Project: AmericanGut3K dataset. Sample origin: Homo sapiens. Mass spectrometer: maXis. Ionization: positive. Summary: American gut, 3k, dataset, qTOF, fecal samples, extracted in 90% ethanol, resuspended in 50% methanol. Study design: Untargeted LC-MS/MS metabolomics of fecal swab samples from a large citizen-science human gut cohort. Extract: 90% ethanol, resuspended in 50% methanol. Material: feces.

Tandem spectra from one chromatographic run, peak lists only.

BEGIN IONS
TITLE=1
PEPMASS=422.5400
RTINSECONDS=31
112.988 16
131.006 27
142.997 11
149.013 61
153.011 25
167.021 51
185.033 21
186.964 23
223.940 17
227.194 16
232.927 23
262.062 35
287.957 14
289.945 15
318.964 11
339.117 17
351.948 13
352.938 15
373.748 11
376.443 21
376.750 24
377.016 100
384.015 11
386.022 33
397.992 16
399.289 20
415.345 17
415.971 25
END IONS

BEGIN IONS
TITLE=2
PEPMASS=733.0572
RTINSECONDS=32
115.036 21
131.001 25
149.010 19
167.025 15
223.049 9
224.053 6
228.994 7
338.006 9
347.971 6
348.999 6
376.709 6
377.019 49
386.027 17
397.037 8
397.238 6
457.893 9
521.993 8
540.004 10
542.996 7
546.519 7
601.911 8
603.873 6
622.031 100
623.044 19
624.039 10
640.962 7
644.006 21
645.013 10
END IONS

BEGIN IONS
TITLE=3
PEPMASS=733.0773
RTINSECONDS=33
100.992 5
115.038 10
131.001 10
133.010 5
149.008 9
151.009 8
167.020 13
227.947 5
247.937 9
313.925 6
331.948 7
375.945 6
376.711 5
377.019 18
386.025 11
393.972 5
395.018 6
470.380 5
477.997 11
543.908 6
599.671 5
602.020 13
621.972 8
622.029 100
623.034 12
644.015 41
645.022 10
697.999 7
END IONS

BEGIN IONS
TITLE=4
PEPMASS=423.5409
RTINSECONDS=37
89.059 32
116.104 41
131.003 100
140.042 27
149.011 88
167.023 47
170.044 29
204.975 32
223.051 31
223.934 29
228.933 28
243.947 33
246.923 43
247.931 53
248.912 48
264.993 25
289.705 28
329.232 22
329.963 25
330.086 24
333.955 30
340.826 32
368.356 33
377.012 100
386.021 32
392.914 26
397.017 28
413.975 25
END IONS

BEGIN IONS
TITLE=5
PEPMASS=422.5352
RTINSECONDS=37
112.993 18
131.003 47
131.987 25
148.981 21
149.014 100
157.003 21
167.022 71
186.015 37
194.929 21
201.970 21
210.928 30
222.960 18
231.096 22
234.037 19
238.950 17
247.931 19
263.923 17
290.933 45
294.980 22
333.948 18
337.988 30
344.985 17
367.059 27
373.973 17
377.019 78
379.396 27
386.025 30
400.185 21
END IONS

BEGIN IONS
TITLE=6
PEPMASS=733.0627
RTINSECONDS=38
112.989 10
131.001 15
149.017 21
167.025 22
268.991 9
315.171 7
376.705 7
376.745 6
377.019 24
386.015 12
387.025 9
397.026 13
415.981 8
419.969 7
423.039 7
478.001 10
478.969 8
537.992 12
540.005 19
542.009 8
582.015 15
602.020 21
622.029 100
623.029 13
641.002 9
641.485 8
644.017 62
645.046 9
END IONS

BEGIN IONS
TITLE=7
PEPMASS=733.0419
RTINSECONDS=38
115.039 7
131.005 8
149.014 18
150.018 7
207.967 7
224.049 7
241.061 9
311.954 7
357.783 7
376.756 23
377.017 30
379.181 10
397.026 7
456.044 9
469.022 7
486.861 6
519.997 6
540.010 14
562.696 10
582.012 10
594.625 7
602.020 25
603.041 8
622.027 97
623.031 9
642.009 8
644.008 100
645.006 9
END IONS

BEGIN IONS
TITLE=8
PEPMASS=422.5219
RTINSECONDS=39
131.000 82
149.013 65
167.027 52
185.037 39
189.002 32
243.939 33
247.930 51
262.961 37
276.990 49
285.874 32
288.937 47
293.149 27
299.989 49
309.949 27
317.998 33
329.013 28
329.958 35
349.056 37
351.915 27
352.828 29
357.228 26
358.052 27
360.407 27
376.750 56
377.018 100
377.247 41
386.038 36
400.231 28
END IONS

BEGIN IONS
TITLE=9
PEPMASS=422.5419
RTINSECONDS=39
86.974 11
131.000 27
131.985 13
134.996 13
149.011 68
167.024 40
194.001 11
212.912 15
223.046 22
226.234 13
243.940 25
263.920 15
267.945 12
268.922 22
270.927 16
298.734 21
331.954 13
349.025 15
349.958 16
351.982 16
376.742 16
376.772 24
376.981 16
377.019 100
377.110 16
386.022 47
393.967 19
397.036 23
END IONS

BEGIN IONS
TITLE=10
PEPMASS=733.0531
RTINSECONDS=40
130.999 50
149.012 47
167.021 10
207.013 7
223.049 12
245.939 6
247.988 7
376.460 15
376.711 6
377.018 53
380.828 11
386.016 7
393.963 7
397.031 7
413.978 6
418.254 6
479.974 7
524.746 6
540.006 8
558.019 6
562.026 8
581.180 9
582.012 9
602.018 15
622.023 100
623.034 8
640.993 14
644.010 68
END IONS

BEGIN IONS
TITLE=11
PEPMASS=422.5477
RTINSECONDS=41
104.981 11
131.000 30
149.011 22
167.021 25
169.953 20
171.957 11
212.919 11
223.948 18
248.911 12
271.921 11
287.945 14
289.944 28
294.890 16
300.934 11
331.953 11
349.024 21
352.842 11
367.049 12
368.041 11
376.142 11
376.765 18
377.014 100
377.159 14
383.364 15
386.027 12
387.041 11
393.966 12
410.891 19
END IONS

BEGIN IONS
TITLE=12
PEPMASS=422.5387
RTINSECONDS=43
98.974 45
131.000 69
135.005 26
149.012 100
167.026 41
187.009 21
205.988 24
217.039 18
218.986 25
223.062 29
228.986 27
264.925 17
268.931 18
268.987 18
271.990 20
274.927 22
279.920 21
289.942 31
290.795 18
329.912 20
331.212 27
349.040 26
371.379 26
376.760 27
377.021 89
392.983 20
395.959 17
397.028 36
END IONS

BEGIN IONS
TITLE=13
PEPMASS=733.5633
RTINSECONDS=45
115.037 10
131.003 7
149.012 30
167.020 17
268.985 7
275.943 7
287.694 9
376.054 8
376.668 8
376.701 7
377.009 17
377.039 11
378.016 8
379.017 7
385.379 8
407.042 6
415.939 6
521.887 7
539.996 15
542.008 12
582.019 9
602.031 14
622.026 100
623.027 8
640.820 7
644.009 75
645.005 9
659.949 7
END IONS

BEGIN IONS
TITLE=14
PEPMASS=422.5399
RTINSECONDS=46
125.995 24
131.004 48
135.001 13
144.003 18
149.014 35
171.087 15
195.055 18
221.873 25
230.941 16
232.922 13
243.942 15
267.952 14
274.917 15
306.994 19
308.896 13
309.000 15
349.024 26
351.971 28
355.200 18
376.740 15
376.768 23
377.017 100
379.006 15
386.023 17
388.036 13
392.975 14
395.958 15
415.968 22
END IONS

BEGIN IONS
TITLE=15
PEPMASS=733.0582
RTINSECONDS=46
131.002 24
149.012 13
167.022 23
182.969 4
223.053 4
351.957 6
375.958 7
376.696 4
376.736 5
376.845 5
377.021 18
377.464 4
398.040 5
413.026 5
492.939 5
540.013 16
593.867 5
602.025 10
622.027 100
623.034 18
625.028 4
625.315 6
643.935 5
644.011 34
645.005 9
646.293 5
677.995 4
713.966 5
END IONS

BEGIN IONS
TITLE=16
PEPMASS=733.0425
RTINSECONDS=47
131.001 12
149.011 30
167.021 20
267.946 6
282.865 8
284.938 7
352.943 7
359.020 7
361.062 8
369.949 7
373.790 7
376.739 8
377.024 30
386.020 17
423.056 8
491.788 6
540.006 11
564.729 6
580.882 8
602.030 8
622.026 100
623.035 15
624.046 19
625.484 11
644.008 72
645.004 17
660.384 6
677.979 11
END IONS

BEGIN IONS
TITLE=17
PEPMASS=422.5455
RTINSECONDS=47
98.974 21
118.999 18
131.001 49
149.014 100
163.032 23
167.020 45
185.036 24
212.916 22
213.915 20
227.200 42
229.921 23
245.936 17
269.942 21
271.953 37
277.270 19
289.942 24
316.384 18
316.957 17
327.036 24
331.951 19
334.409 22
338.954 20
351.943 23
359.239 28
369.972 18
377.010 81
386.016 18
387.994 25
END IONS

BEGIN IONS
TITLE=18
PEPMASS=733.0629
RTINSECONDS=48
115.035 24
131.002 14
149.012 20
167.024 12
171.006 7
263.940 8
307.948 7
328.996 8
331.953 10
335.919 8
367.017 6
376.159 7
376.971 7
377.017 39
377.108 8
386.020 10
397.027 10
413.976 10
457.864 7
475.993 10
602.022 18
620.588 7
621.967 6
622.028 100
623.034 29
641.016 15
641.494 7
644.010 50
END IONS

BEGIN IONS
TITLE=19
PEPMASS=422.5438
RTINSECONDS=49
100.999 31
112.990 20
118.993 26
131.003 42
149.010 73
150.014 28
167.021 100
206.973 19
223.049 45
228.907 31
262.071 35
273.034 34
278.146 25
289.229 23
298.716 26
318.707 20
330.917 20
335.249 31
352.006 20
352.957 30
376.893 22
376.995 24
386.024 41
395.037 32
399.042 37
404.919 25
413.830 46
418.975 30
END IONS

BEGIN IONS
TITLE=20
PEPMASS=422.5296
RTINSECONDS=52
86.978 28
112.995 29
130.999 100
135.995 17
143.156 22
148.998 17
156.993 24
167.024 51
186.959 19
190.966 34
223.049 22
227.996 23
228.906 22
300.908 20
311.954 19
331.936 20
332.172 24
351.158 19
357.208 17
364.182 18
376.794 24
377.020 77
377.181 17
380.803 28
382.144 22
391.979 26
397.038 26
403.038 28
END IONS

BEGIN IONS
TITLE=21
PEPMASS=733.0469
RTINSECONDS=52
100.990 7
115.037 18
131.000 19
149.013 41
167.023 17
225.994 7
244.893 7
250.943 8
352.956 7
376.016 8
376.709 6
377.020 48
386.026 26
397.040 7
422.450 7
477.984 13
540.001 10
542.010 15
602.018 19
603.023 10
622.029 100
622.435 7
623.035 26
640.996 12
644.007 76
645.024 8
649.975 9
677.995 7
END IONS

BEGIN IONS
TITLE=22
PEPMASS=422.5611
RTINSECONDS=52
82.981 25
119.000 14
131.001 61
149.010 66
167.021 72
172.031 21
183.955 22
244.924 14
249.926 22
265.962 24
269.933 28
289.894 15
308.946 14
310.915 20
318.993 18
335.170 20
347.073 17
349.963 17
351.969 24
358.220 14
359.227 15
376.679 16
377.020 100
390.027 14
393.974 32
397.962 15
403.044 21
411.976 24
END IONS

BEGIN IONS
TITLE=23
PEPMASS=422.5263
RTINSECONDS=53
98.974 29
100.991 16
131.003 50
149.013 100
152.978 15
167.023 73
186.961 14
264.980 18
274.934 18
279.049 17
287.948 34
304.891 15
320.941 29
331.017 14
332.935 14
370.899 16
373.227 18
377.017 57
377.050 29
378.939 18
381.024 16
383.082 16
386.022 65
393.972 30
397.021 21
414.908 30
414.978 16
415.970 19
END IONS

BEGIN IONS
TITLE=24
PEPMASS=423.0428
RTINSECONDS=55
74.976 10
86.974 21
112.997 13
131.000 44
132.966 11
149.015 66
167.025 35
171.014 13
194.967 10
225.978 11
246.924 9
247.003 13
247.928 16
249.148 11
255.913 14
272.939 20
289.947 13
292.920 12
301.946 11
301.966 14
329.960 13
331.948 10
349.025 10
376.738 19
377.020 100
386.028 36
397.968 14
398.240 11
END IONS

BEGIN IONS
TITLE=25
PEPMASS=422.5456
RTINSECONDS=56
131.002 40
132.007 18
134.984 9
149.011 54
167.023 39
168.028 13
185.028 8
207.103 8
208.930 11
229.956 13
239.938 10
247.933 19
263.918 10
269.019 10
271.936 8
289.949 9
294.953 13
329.930 10
341.390 10
365.452 14
376.714 20
377.019 100
378.001 12
380.349 13
386.022 52
387.022 9
402.880 11
405.123 11
END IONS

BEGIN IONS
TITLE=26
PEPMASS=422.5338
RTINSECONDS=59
112.990 23
116.985 17
131.001 58
149.010 61
167.025 49
169.020 13
227.989 12
243.947 14
254.924 15
263.959 19
288.929 14
290.924 14
308.989 12
311.947 15
326.862 12
354.189 14
355.201 18
358.933 15
373.960 21
376.457 14
376.727 17
377.014 100
377.848 18
383.185 14
386.022 46
395.260 14
395.961 15
397.025 18
END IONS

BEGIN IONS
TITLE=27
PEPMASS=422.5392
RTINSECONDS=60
131.002 83
139.008 26
149.012 61
167.023 100
169.027 20
199.170 34
212.918 21
226.909 25
238.900 35
243.939 19
245.937 75
288.950 30
318.888 20
329.050 30
330.946 35
331.962 22
352.923 23
354.966 22
355.948 31
369.200 22
376.456 26
376.717 36
377.022 90
379.009 27
384.871 31
393.969 32
403.875 24
411.990 44
END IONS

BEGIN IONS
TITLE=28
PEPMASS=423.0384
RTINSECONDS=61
98.970 23
131.002 100
134.989 29
149.012 36
166.954 22
167.026 35
168.026 38
196.017 19
215.980 18
223.043 28
229.961 21
249.928 21
266.988 19
269.941 46
269.969 18
287.945 19
291.942 24
333.947 23
337.963 20
337.995 26
367.015 25
371.971 21
376.719 29
377.022 30
377.999 31
391.981 24
393.971 30
397.025 30
END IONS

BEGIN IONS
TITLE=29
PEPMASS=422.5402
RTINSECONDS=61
107.087 23
112.990 59
137.008 24
149.012 100
167.028 53
170.966 26
171.015 34
187.944 27
212.917 33
219.074 30
223.049 32
246.919 39
256.917 29
264.938 27
265.944 25
268.922 27
275.113 23
278.089 33
296.874 30
311.006 25
319.859 30
346.948 26
376.752 30
377.020 98
379.053 28
385.240 28
386.013 25
394.959 41
END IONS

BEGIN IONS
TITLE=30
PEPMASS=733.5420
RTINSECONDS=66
115.040 6
131.004 21
149.014 9
167.027 9
223.050 11
247.913 7
320.979 6
334.971 6
351.962 6
360.778 5
376.463 6
376.733 6
377.016 72
386.055 8
387.020 5
413.287 9
413.972 11
454.375 6
479.992 6
537.293 6
540.009 8
601.674 7
602.031 16
622.030 100
625.827 7
643.807 8
644.011 72
645.019 8
END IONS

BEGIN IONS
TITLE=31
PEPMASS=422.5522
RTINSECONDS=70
121.019 22
131.000 82
149.014 100
159.953 29
167.025 39
185.030 22
185.948 45
206.976 22
213.121 24
218.973 22
221.914 23
238.868 22
287.953 28
307.667 28
308.918 34
309.958 25
318.999 30
333.124 40
335.946 29
336.081 26
349.029 26
353.951 24
377.016 73
392.960 27
397.966 40
413.025 37
414.008 30
420.963 25
END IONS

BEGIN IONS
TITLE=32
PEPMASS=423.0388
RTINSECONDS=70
98.980 14
131.000 49
149.012 85
150.016 13
167.023 67
223.934 18
227.194 14
228.913 15
242.926 13
270.984 13
283.914 15
291.130 13
311.944 17
312.933 27
325.971 18
331.045 19
332.948 23
376.673 17
377.016 100
377.130 17
382.313 23
386.018 16
391.003 17
395.955 20
397.031 54
414.934 17
415.983 17
416.994 14
END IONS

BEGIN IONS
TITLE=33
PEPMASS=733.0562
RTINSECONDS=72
131.000 8
149.014 13
167.023 10
268.987 6
269.927 5
270.910 12
338.077 6
376.753 9
377.021 21
377.242 9
380.044 5
386.021 35
395.328 6
397.024 6
475.995 9
493.303 6
539.986 8
544.349 7
576.303 5
602.020 12
603.021 7
622.025 100
623.025 12
641.002 27
644.006 42
645.005 6
646.396 5
697.996 6
END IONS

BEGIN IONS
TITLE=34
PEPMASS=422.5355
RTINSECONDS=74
100.993 24
130.999 42
137.019 12
149.010 42
167.022 100
178.010 12
185.035 13
188.960 16
223.049 21
229.918 14
234.884 15
241.012 12
243.935 16
253.991 17
288.995 14
289.950 16
295.118 12
298.970 15
331.949 21
339.009 13
351.951 14
362.249 15
376.446 15
376.749 13
377.020 63
386.010 20
406.772 19
415.969 13
END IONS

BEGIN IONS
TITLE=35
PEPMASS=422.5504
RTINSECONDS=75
98.978 15
122.991 23
131.004 39
149.013 100
158.926 17
167.024 54
180.981 20
208.971 14
212.917 37
245.929 17
274.912 14
276.985 13
290.925 15
318.954 15
331.959 27
354.937 18
360.132 34
369.964 14
371.948 17
376.417 25
376.751 17
377.011 19
385.462 13
386.027 13
389.316 14
393.971 12
414.975 15
415.967 14
END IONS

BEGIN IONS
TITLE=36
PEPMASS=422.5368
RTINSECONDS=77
131.000 80
137.990 32
149.012 96
167.017 100
171.015 27
208.928 36
239.096 27
243.939 69
248.910 32
250.916 28
261.063 30
270.944 35
286.816 30
375.245 58
376.464 35
376.730 41
377.015 91
377.967 43
379.021 39
381.316 49
385.052 34
385.279 28
386.037 64
391.973 35
393.965 45
397.022 53
397.972 39
398.962 30
END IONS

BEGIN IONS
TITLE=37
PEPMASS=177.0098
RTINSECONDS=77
98.974 10
106.994 14
107.041 16
112.028 27
119.048 33
131.001 96
132.005 17
146.961 17
147.970 24
149.013 57
156.977 25
167.023 49
177.007 100
END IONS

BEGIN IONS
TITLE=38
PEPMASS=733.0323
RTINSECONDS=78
131.001 51
149.013 41
223.052 18
244.921 12
317.867 13
331.010 14
360.818 16
362.004 12
367.004 17
376.384 11
376.721 18
377.020 52
377.759 11
378.135 12
381.335 11
386.016 18
397.027 21
423.045 11
540.009 30
558.022 15
602.038 18
603.025 20
622.021 100
623.029 33
641.006 16
644.010 52
645.016 29
697.984 15
END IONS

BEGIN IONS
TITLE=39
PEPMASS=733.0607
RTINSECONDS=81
112.991 15
115.035 22
131.001 26
149.011 37
167.022 21
223.061 19
227.037 9
289.935 8
290.977 9
292.920 8
364.342 10
376.725 12
376.984 13
377.020 81
386.024 34
446.841 8
467.124 10
558.018 8
559.028 11
563.078 8
584.640 9
602.024 22
622.025 100
623.033 21
641.005 22
642.987 13
644.011 91
645.012 13
END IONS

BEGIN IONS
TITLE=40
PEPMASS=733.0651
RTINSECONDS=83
115.035 4
131.001 24
149.015 23
167.022 15
246.932 5
247.940 7
254.923 5
309.964 7
321.005 4
371.973 5
377.015 31
377.250 6
386.019 17
397.053 6
407.970 5
423.039 6
459.984 4
479.536 5
517.395 5
539.993 10
558.039 4
585.714 4
602.030 9
622.033 100
623.034 19
644.013 49
645.007 8
657.979 6
END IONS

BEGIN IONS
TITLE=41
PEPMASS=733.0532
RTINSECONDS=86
115.034 7
131.002 17
149.011 59
167.021 6
249.898 9
267.982 7
269.951 8
276.735 8
288.928 7
320.993 9
333.946 6
338.728 8
377.017 74
377.308 6
381.855 8
387.017 6
540.009 22
541.996 7
562.006 9
602.014 15
622.030 100
623.030 30
624.036 17
641.004 13
642.236 6
644.016 54
648.434 7
659.996 9
END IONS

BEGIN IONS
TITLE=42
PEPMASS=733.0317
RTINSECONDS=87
100.985 5
115.033 10
131.004 21
149.010 34
167.020 5
267.950 8
373.860 5
373.978 5
377.011 50
385.792 5
386.016 10
390.021 4
397.038 7
423.031 5
539.210 6
540.007 5
542.007 8
551.856 5
602.023 13
621.854 5
622.030 100
623.048 5
640.935 6
640.998 13
642.007 5
644.012 51
644.812 5
660.010 5
END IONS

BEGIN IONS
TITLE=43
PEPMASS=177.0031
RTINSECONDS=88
100.989 12
119.049 7
131.001 12
146.963 8
149.014 100
150.013 9
158.003 10
167.022 47
175.084 6
END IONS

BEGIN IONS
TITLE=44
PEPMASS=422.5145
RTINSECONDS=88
86.978 27
98.974 16
112.990 33
130.998 79
134.986 19
149.012 74
151.091 15
167.023 54
204.975 16
225.023 17
231.910 17
244.921 34
270.923 18
318.999 16
325.073 17
328.003 17
330.993 22
333.956 25
341.928 22
367.806 18
375.951 19
376.453 15
376.743 22
377.021 100
383.372 17
386.028 20
397.023 18
416.971 15
END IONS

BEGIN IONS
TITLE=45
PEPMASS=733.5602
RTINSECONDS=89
105.034 6
131.002 22
132.000 6
149.011 17
151.019 7
167.021 17
200.890 5
243.943 6
350.002 5
376.753 6
377.014 27
385.122 7
386.014 15
393.975 6
397.970 7
466.814 6
476.004 6
491.733 7
519.004 5
540.005 10
558.016 7
582.009 6
622.029 100
623.050 10
644.012 47
645.018 13
650.022 6
697.996 7
END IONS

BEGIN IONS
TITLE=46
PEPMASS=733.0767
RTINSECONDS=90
115.040 6
130.998 4
149.013 19
167.020 10
197.774 6
208.933 7
223.054 6
354.973 7
376.957 5
377.017 46
384.113 6
386.029 5
393.970 4
422.451 5
422.488 5
423.032 4
442.403 6
500.862 6
540.010 5
582.009 4
602.012 11
622.030 100
623.017 12
641.012 14
643.973 6
644.011 45
645.051 6
701.145 5
END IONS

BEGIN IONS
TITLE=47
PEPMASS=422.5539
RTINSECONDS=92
87.041 29
98.973 23
112.990 46
116.983 22
131.002 63
149.010 52
165.939 28
206.975 22
209.911 30
227.204 29
233.066 24
246.923 23
247.934 33
265.938 27
267.943 26
269.934 24
281.172 36
290.924 22
292.726 23
313.946 36
317.000 32
323.995 32
339.294 41
376.754 32
377.017 100
385.836 29
385.967 29
397.034 25
END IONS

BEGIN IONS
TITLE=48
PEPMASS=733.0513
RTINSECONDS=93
113.107 13
131.001 26
167.022 21
203.973 8
244.944 9
247.937 6
352.894 6
371.975 6
377.014 32
385.434 8
385.472 7
386.024 14
397.010 6
408.844 7
423.043 18
469.397 11
486.877 7
540.018 22
558.726 7
571.656 6
602.021 13
621.805 7
622.029 100
623.018 7
644.006 54
644.066 6
645.009 6
718.874 7
END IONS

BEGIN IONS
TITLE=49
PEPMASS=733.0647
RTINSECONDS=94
131.007 8
132.008 5
149.009 40
167.022 21
247.931 5
287.964 6
289.941 6
338.969 9
353.949 9
377.016 41
384.256 5
386.025 12
397.031 6
413.975 7
420.922 6
475.984 5
540.007 10
541.986 10
562.043 5
564.929 5
602.041 9
603.027 6
617.009 5
622.025 100
623.033 10
640.996 13
641.503 5
644.007 49
END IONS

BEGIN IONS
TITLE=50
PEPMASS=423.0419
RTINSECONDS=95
131.003 30
149.012 48
150.924 12
164.956 10
166.996 10
167.026 11
170.022 13
182.973 16
204.971 18
223.048 9
227.932 13
231.925 9
237.020 16
245.935 14
247.935 11
271.927 10
289.944 10
332.841 10
376.755 12
376.947 14
377.015 100
383.020 12
385.180 10
386.022 14
393.476 12
413.970 21
420.302 11
421.246 15
END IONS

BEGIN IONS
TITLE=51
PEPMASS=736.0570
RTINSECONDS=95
131.001 17
149.013 33
167.024 13
202.979 4
251.957 4
252.931 5
290.925 7
291.940 4
307.949 5
377.015 32
377.258 6
386.027 8
393.977 4
433.980 5
435.973 5
504.939 6
540.253 5
582.001 4
602.023 16
604.918 5
622.029 100
623.032 19
624.026 5
641.000 7
641.512 10
644.012 49
644.930 8
645.043 15
END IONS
